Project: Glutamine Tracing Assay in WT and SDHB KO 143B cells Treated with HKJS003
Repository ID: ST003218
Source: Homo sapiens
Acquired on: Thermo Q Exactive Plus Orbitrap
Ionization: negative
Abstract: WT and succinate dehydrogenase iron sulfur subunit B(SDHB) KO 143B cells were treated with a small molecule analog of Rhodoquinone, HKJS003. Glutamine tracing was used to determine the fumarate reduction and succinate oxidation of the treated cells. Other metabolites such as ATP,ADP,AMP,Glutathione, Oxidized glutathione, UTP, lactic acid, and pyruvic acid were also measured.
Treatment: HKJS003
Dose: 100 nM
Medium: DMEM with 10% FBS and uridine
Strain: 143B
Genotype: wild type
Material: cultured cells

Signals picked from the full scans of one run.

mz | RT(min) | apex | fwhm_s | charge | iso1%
106.036 | 0.13 | 7.2e4 | 31 | - | -
85.998 | 0.16 | 5.0e5 | 7 | - | -
107.037 | 0.16 | 1.3e5 | 6 | - | -
143.036 | 0.25 | 7.1e4 | 12 | - | -
115.075 | 0.30 | 4.8e5 | 20 | - | -
76.969 | 0.35 | 3.9e5 | 221 | - | -
199.073 | 0.45 | 8.2e4 | 61 | - | -
75.007 | 0.47 | 4.7e5 | 10 | - | -
117.019 | 0.47 | 1.2e5 | 9 | - | -
137.046 | 0.47 | 7.1e4 | 20 | - | -
131.043 | 0.47 | 6.8e4 | 9 | - | -
218.068 | 0.47 | 6.6e4 | 6 | - | -
84.019 | 0.47 | 6.6e4 | 17 | - | -
149.054 | 0.47 | 6.0e4 | 9 | - | -
182.047 | 0.47 | 5.9e4 | 9 | - | -
172.051 | 0.50 | 6.9e4 | 9 | - | -
122.071 | 0.50 | 6.6e4 | 17 | - | -
197.083 | 0.50 | 6.0e4 | 22 | - | -
106.048 | 0.50 | 6.0e4 | 10 | - | -
119.043 | 0.50 | 5.8e4 | 6 | - | -
159.102 | 0.57 | 6.0e4 | 17 | - | -
143.915 | 0.57 | 6.0e4 | 31 | - | -
117.020 | 0.62 | 1.7e5 | 4 | - | -
141.066 | 0.62 | 6.5e4 | 25 | - | -
218.104 | 0.62 | 6.2e4 | 6 | - | -
143.035 | 0.64 | 7.1e4 | 22 | - | -
132.039 | 0.64 | 7.0e4 | 25 | - | -
72.992 | 0.64 | 6.3e4 | 25 | - | -
219.175 | 0.64 | 5.8e4 | 51 | - | -
75.007 | 0.67 | 4.7e5 | 7 | - | -
84.019 | 0.67 | 6.3e4 | 13 | - | -
129.091 | 0.74 | 4.9e5 | 6 | - | -
117.019 | 0.76 | 9.7e4 | 9 | - | -
75.007 | 0.84 | 4.8e5 | 63 | - | -
159.030 | 0.84 | 1.3e5 | 61 | - | -
109.003 | 0.84 | 8.6e4 | 16 | - | -
115.029 | 0.84 | 8.3e4 | 12 | - | -
118.004 | 0.84 | 7.9e4 | 7 | - | -
193.073 | 0.84 | 7.7e4 | 48 | - | -
97.003 | 0.84 | 6.9e4 | 48 | - | -
180.077 | 0.84 | 6.3e4 | 36 | - | -
176.057 | 0.84 | 5.9e4 | 29 | - | -
190.062 | 0.84 | 5.9e4 | 29 | - | -
115.075 | 0.86 | 5.0e5 | 60 | - | -
143.035 | 0.86 | 7.4e4 | 6 | - | -
106.036 | 0.91 | 7.3e4 | 25 | - | -
142.050 | 0.91 | 5.9e4 | 41 | - | -
72.992 | 0.96 | 5.9e4 | 28 | - | -
130.094 | 1.01 | 6.1e4 | 51 | - | -
71.013 | 1.01 | 5.8e4 | 60 | - | -
117.020 | 1.03 | 1.1e5 | 9 | - | -
94.040 | 1.03 | 6.8e4 | 13 | - | -
119.035 | 1.03 | 6.3e4 | 9 | - | -
149.054 | 1.03 | 5.9e4 | 32 | - | -
131.043 | 1.03 | 5.8e4 | 50 | - | -
135.038 | 1.03 | 5.8e4 | 16 | - | -
134.048 | 1.15 | 6.3e4 | 20 | - | -
255.100 | 1.18 | 7.3e4 | 41 | - | -
106.048 | 1.18 | 6.3e4 | 19 | - | -
226.109 | 1.18 | 5.9e4 | 6 | - | -
76.987 | 1.20 | 7.4e4 | 7 | - | -
172.070 | 1.28 | 7.1e4 | 89 | - | -
76.003 | 1.30 | 3.0e5 | 6 | - | -
94.003 | 1.30 | 2.4e5 | 6 | - | -
120.019 | 1.30 | 2.0e5 | 6 | - | -
100.998 | 1.30 | 1.4e5 | 4 | - | -
203.093 | 1.30 | 1.4e5 | 61 | - | -
151.062 | 1.30 | 1.2e5 | 12 | - | -
174.067 | 1.30 | 1.2e5 | 69 | - | -
147.030 | 1.30 | 1.1e5 | 19 | - | -
143.035 | 1.30 | 1.1e5 | 12 | - | -
79.029 | 1.30 | 9.9e4 | 12 | - | -
211.073 | 1.30 | 9.8e4 | 67 | - | -
182.047 | 1.30 | 9.5e4 | 38 | - | -
229.084 | 1.30 | 9.3e4 | 6 | - | -
232.084 | 1.30 | 9.1e4 | 4 | - | -
97.003 | 1.30 | 8.3e4 | 4 | - | -
223.074 | 1.30 | 8.3e4 | 6 | - | -
179.057 | 1.30 | 8.1e4 | 19 | - | -
149.035 | 1.30 | 8.0e4 | 10 | - | -
218.104 | 1.30 | 7.8e4 | 34 | - | -
203.057 | 1.30 | 7.5e4 | 67 | - | -
176.057 | 1.30 | 7.5e4 | 19 | - | -
185.046 | 1.30 | 7.4e4 | 45 | - | -
201.089 | 1.30 | 7.3e4 | 10 | - | -
197.083 | 1.30 | 7.0e4 | 9 | - | -
154.061 | 1.30 | 6.8e4 | 23 | - | -
172.051 | 1.30 | 6.6e4 | 19 | - | -
170.046 | 1.30 | 6.6e4 | 9 | - | -
108.032 | 1.30 | 6.6e4 | 15 | - | -
187.081 | 1.30 | 6.5e4 | 10 | - | -
115.029 | 1.30 | 6.4e4 | 26 | - | -
144.019 | 1.30 | 6.3e4 | 6 | - | -
117.045 | 1.30 | 6.2e4 | 53 | - | -
217.073 | 1.30 | 6.0e4 | 13 | - | -
152.082 | 1.30 | 5.8e4 | 9 | - | -
117.019 | 1.40 | 1.3e5 | 7 | - | -
109.003 | 1.40 | 7.6e4 | 9 | - | -
72.992 | 1.40 | 7.0e4 | 10 | - | -
129.091 | 1.47 | 5.1e5 | 20 | - | -
243.899 | 1.47 | 8.2e4 | 59 | - | -
147.055 | 1.49 | 6.1e4 | 34 | - | -
84.019 | 1.59 | 6.5e4 | 20 | - | -
117.019 | 1.62 | 1.6e5 | 6 | - | -
141.066 | 1.62 | 6.4e4 | 23 | - | -
182.046 | 1.62 | 6.4e4 | 7 | - | -
187.073 | 1.62 | 5.8e4 | 9 | - | -
123.030 | 1.62 | 5.7e4 | 6 | - | -
130.094 | 1.66 | 6.4e4 | 37 | - | -
209.949 | 1.69 | 7.5e4 | 47 | - | -
117.019 | 1.74 | 7.1e4 | 9 | - | -
172.051 | 1.74 | 6.0e4 | 12 | - | -
146.965 | 1.76 | 5.1e5 | 89 | - | -
104.024 | 1.79 | 1.0e5 | 10 | - | -
133.065 | 1.79 | 7.1e4 | 109 | - | -
76.003 | 1.81 | 3.8e5 | 10 | - | -
100.998 | 1.81 | 1.7e5 | 9 | - | -
795.519 | 1.86 | 1.3e5 | 9 | 1 | 42
117.019 | 1.86 | 1.3e5 | 6 | - | -
841.504 | 1.86 | 6.6e4 | 6 | - | -
170.996 | 1.86 | 6.4e4 | 13 | - | -
332.676 | 1.86 | 8.6e4 | 9 | - | -
865.505 | 1.88 | 2.5e5 | 9 | 1 | 50
745.504 | 1.88 | 2.3e5 | 9 | - | -
793.504 | 1.88 | 1.8e5 | 9 | 1 | 46
771.519 | 1.88 | 1.7e5 | 9 | - | -
817.505 | 1.88 | 1.2e5 | 6 | - | -
867.516 | 1.88 | 1.1e5 | 6 | - | -
719.488 | 1.88 | 9.8e4 | 6 | - | -
325.168 | 1.88 | 9.0e4 | 9 | 2 | 28
791.488 | 1.88 | 8.5e4 | 7 | - | -
797.534 | 1.88 | 8.1e4 | 7 | - | -
205.073 | 1.88 | 7.7e4 | 13 | - | -
769.504 | 1.88 | 6.6e4 | 7 | - | -
132.039 | 1.88 | 6.3e4 | 13 | - | -
201.089 | 1.88 | 6.1e4 | 15 | - | -
465.305 | 1.91 | 2.3e5 | 7 | 1 | 30
834.530 | 1.91 | 1.8e5 | 7 | - | -
836.545 | 1.91 | 1.7e5 | 9 | 1 | 50
273.128 | 1.91 | 1.7e5 | 8 | 2 | 17
838.563 | 1.91 | 1.1e5 | 7 | - | -
489.278 | 1.91 | 2.1e5 | 7 | 1 | 31
307.195 | 1.91 | 6.4e4 | 9 | - | -
379.754 | 1.91 | 6.2e4 | 9 | 2 | 39
788.549 | 1.93 | 3.9e5 | 9 | 1 | 53
861.552 | 1.93 | 3.1e5 | 9 | 1 | 45
786.531 | 1.93 | 3.0e5 | 7 | 1 | 40
760.516 | 1.93 | 3.0e5 | 9 | 1 | 46
746.513 | 1.93 | 2.9e5 | 13 | - | -
421.227 | 1.93 | 2.2e5 | 9 | 1 | 27
835.536 | 1.93 | 1.8e5 | 9 | - | -
857.520 | 1.93 | 1.8e5 | 7 | - | -
863.566 | 1.93 | 1.5e5 | 7 | - | -
833.520 | 1.93 | 1.3e5 | 7 | - | -
859.534 | 1.93 | 1.1e5 | 7 | - | -
772.525 | 1.93 | 1.1e5 | 10 | - | -
279.164 | 1.93 | 1.1e5 | 7 | - | -
337.206 | 1.93 | 9.4e4 | 6 | - | -
325.168 | 1.93 | 9.3e4 | 7 | - | -
758.500 | 1.93 | 9.1e4 | 6 | - | -
392.762 | 1.93 | 8.8e4 | 7 | 2 | 44
367.358 | 1.93 | 7.9e4 | 6 | - | -
390.269 | 1.93 | 7.2e4 | 7 | - | -
381.232 | 1.93 | 6.8e4 | 9 | - | -
309.175 | 1.94 | 3.7e5 | 7 | 1 | 15
353.201 | 1.94 | 2.0e5 | 9 | 1 | 20
365.343 | 1.94 | 1.4e5 | 7 | 1 | 22
311.296 | 1.94 | 1.4e5 | 9 | 1 | 28
397.227 | 1.94 | 1.3e5 | 7 | 1 | 18
393.769 | 1.94 | 1.0e5 | 8 | 2 | 47
722.515 | 1.96 | 3.9e5 | 13 | 1 | 53
764.523 | 1.96 | 3.2e5 | 12 | 1 | 50
742.541 | 1.96 | 3.0e5 | 17 | - | -
766.540 | 1.96 | 2.5e5 | 7 | 1 | 57
750.545 | 1.96 | 2.0e5 | 13 | 1 | 48
388.253 | 1.96 | 1.6e5 | 7 | 1 | 24
117.020 | 1.96 | 1.3e5 | 12 | - | -
188.057 | 1.96 | 1.3e5 | 19 | - | -
76.987 | 1.96 | 1.1e5 | 20 | - | -
740.525 | 1.96 | 1.0e5 | 13 | - | -
243.100 | 1.96 | 9.1e4 | 9 | - | -
229.084 | 1.96 | 7.9e4 | 4 | - | -
307.265 | 1.96 | 7.9e4 | 10 | - | -
134.048 | 1.96 | 7.8e4 | 10 | - | -
252.101 | 1.96 | 7.3e4 | 26 | - | -
738.510 | 1.96 | 7.1e4 | 6 | - | -
230.068 | 1.96 | 7.0e4 | 4 | - | -
720.497 | 1.96 | 7.0e4 | 9 | - | -
240.089 | 1.96 | 7.0e4 | 10 | - | -
441.253 | 1.96 | 6.7e4 | 9 | - | -
327.233 | 1.96 | 6.7e4 | 10 | - | -
71.013 | 1.96 | 6.1e4 | 9 | - | -
108.032 | 1.96 | 6.1e4 | 16 | - | -
315.137 | 1.96 | 1.1e5 | 7 | 1 | 20
309.280 | 1.98 | 1.6e5 | 9 | - | -
714.510 | 1.98 | 1.5e5 | 12 | 1 | 40
255.088 | 1.98 | 9.8e4 | 13 | 2 | 36
295.265 | 1.98 | 6.7e4 | 9 | - | -
211.134 | 1.98 | 6.1e4 | 6 | - | -
418.279 | 1.98 | 5.7e4 | 10 | - | -
